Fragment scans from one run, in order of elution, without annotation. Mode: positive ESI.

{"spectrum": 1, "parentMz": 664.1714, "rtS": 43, "ms2": [[566.1956, 100], [622.0266, 87], [437.1527, 73], [567.1960, 23], [568.1915, 22], [664.1683, 22], [293.0983, 22], [438.1562, 19], [623.0342, 16], [177.0344, 13], [535.1272, 11], [548.1838, 11], [439.1516, 10], [261.1319, 9], [184.1017, 8], [539.9988, 7], [259.1110, 7], [175.0555, 7], [589.1397, 6], [252.0698, 6], [254.0605, 5], [231.0456, 5]]}

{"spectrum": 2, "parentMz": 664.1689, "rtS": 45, "ms2": [[622.0306, 100], [566.1965, 45], [437.1541, 38], [664.1702, 16], [567.2023, 13], [177.0325, 13], [293.1021, 10], [438.1502, 8], [491.1640, 6], [540.0016, 6], [535.1277, 6], [558.0157, 6], [335.0820, 5], [548.1923, 5]]}

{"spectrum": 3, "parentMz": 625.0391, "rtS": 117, "ms2": [[622.0290, 100], [623.0316, 17], [540.0063, 11], [558.0161, 4], [477.9891, 4], [475.9940, 3], [393.9709, 2], [455.9875, 2]]}

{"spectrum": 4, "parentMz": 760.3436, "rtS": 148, "ms2": [[760.3391, 100], [213.0880, 68], [185.0930, 41], [326.1712, 38], [129.1033, 37], [377.2048, 22], [454.2297, 21], [86.0978, 20], [249.1095, 20], [230.1517, 20], [478.2552, 18], [751.8344, 13], [183.1495, 11], [752.3365, 10], [214.0907, 9], [568.2693, 9], [308.1600, 8], [607.2936, 8], [211.1436, 8], [751.3362, 7], [343.1957, 7], [736.3371, 7]]}

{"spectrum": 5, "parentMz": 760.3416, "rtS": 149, "ms2": [[213.0879, 100], [760.3398, 96], [185.0931, 53], [129.1031, 45], [249.1104, 31], [326.1743, 31], [86.0982, 30], [454.2293, 24], [230.1523, 23], [377.2049, 21], [478.2467, 20], [343.1970, 13], [751.8353, 13], [183.1502, 12], [214.0905, 12], [751.3344, 12], [359.1933, 10], [687.3192, 9], [196.0566, 9], [702.8262, 9], [686.8132, 9], [442.1564, 9]]}

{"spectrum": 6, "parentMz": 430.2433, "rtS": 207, "ms2": [[216.1228, 100], [159.0665, 31], [123.1182, 12], [217.1259, 10], [115.0417, 9], [430.2480, 9], [129.1043, 6], [242.1396, 5], [176.0950, 5]]}

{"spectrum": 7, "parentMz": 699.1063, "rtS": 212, "ms2": [[316.1170, 100], [644.0179, 61], [133.0877, 57], [356.1454, 52], [245.0797, 50], [258.1075, 50], [387.1536, 43], [373.1779, 42], [288.1203, 41], [227.0658, 36], [189.0921, 33]]}

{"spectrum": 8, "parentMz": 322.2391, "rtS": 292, "ms2": [[322.2375, 100], [290.2112, 45], [304.2318, 12], [291.2128, 8], [262.2186, 8], [179.1305, 6], [123.0691, 6], [136.0742, 5], [192.1385, 3], [292.2198, 3], [272.2008, 3], [273.2050, 2], [150.0939, 2]]}

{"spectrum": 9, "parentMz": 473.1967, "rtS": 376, "ms2": [[405.1619, 100], [423.1710, 61], [387.1511, 30], [369.1410, 16], [406.1651, 15], [337.2767, 9], [425.1759, 8], [424.1745, 7], [428.1788, 6], [351.1286, 5]]}

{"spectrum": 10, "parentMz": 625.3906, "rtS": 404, "ms2": [[622.0290, 100], [623.0325, 25], [540.0061, 12], [625.3926, 5], [477.9897, 5], [558.0158, 5], [475.9947, 3], [393.9705, 3], [455.9895, 3], [541.0084, 2]]}

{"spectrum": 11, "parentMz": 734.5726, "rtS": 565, "ms2": [[554.5154, 100], [282.2796, 48], [555.5199, 37], [572.5267, 27], [300.2899, 24], [264.2703, 20], [573.5260, 12], [283.2826, 11], [536.5000, 9], [265.2628, 9], [314.2699, 7], [318.2959, 6], [272.2606, 5], [556.5327, 5], [518.4909, 5], [537.5107, 3], [252.2686, 3], [273.2632, 3], [148.0030, 3], [506.4949, 3], [301.2874, 3]]}

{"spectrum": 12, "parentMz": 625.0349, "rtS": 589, "ms2": [[622.0291, 100], [623.0325, 17], [540.0063, 12], [477.9893, 4], [558.0163, 4], [475.9942, 3], [393.9710, 2], [455.9878, 2]]}

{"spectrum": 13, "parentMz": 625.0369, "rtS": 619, "ms2": [[622.0294, 100], [623.0319, 18], [540.0062, 11], [477.9901, 4], [558.0170, 4], [475.9948, 2], [393.9716, 2]]}

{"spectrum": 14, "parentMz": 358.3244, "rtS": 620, "ms2": [[219.1756, 100], [220.1772, 21], [203.1463, 15], [273.2210, 11], [343.3006, 9], [161.0944, 6], [217.1607, 6], [205.1597, 5], [344.3017, 5], [341.2838, 5], [189.1269, 4]]}

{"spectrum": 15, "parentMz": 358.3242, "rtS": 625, "ms2": [[219.1755, 100], [203.1445, 16], [343.3018, 14], [220.1795, 14], [273.2213, 12], [205.1595, 10], [217.1593, 5], [161.0972, 4], [344.3015, 3], [115.9636, 2], [163.1101, 2], [175.1465, 2], [175.1078, 2], [358.3287, 2], [204.1459, 2]]}

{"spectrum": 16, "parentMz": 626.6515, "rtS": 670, "ms2": [[623.0343, 100], [624.0371, 64], [190.9027, 14], [541.0086, 13], [542.0095, 10], [478.9938, 8], [625.0401, 8], [622.0285, 5], [559.0196, 5], [415.9724, 4], [479.9973, 4], [413.9784, 4], [540.0051, 4], [475.9927, 4], [477.9994, 4], [560.0203, 3], [414.9801, 3], [456.9898, 3]]}

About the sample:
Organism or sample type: Mus musculus
Instrument: impact
Study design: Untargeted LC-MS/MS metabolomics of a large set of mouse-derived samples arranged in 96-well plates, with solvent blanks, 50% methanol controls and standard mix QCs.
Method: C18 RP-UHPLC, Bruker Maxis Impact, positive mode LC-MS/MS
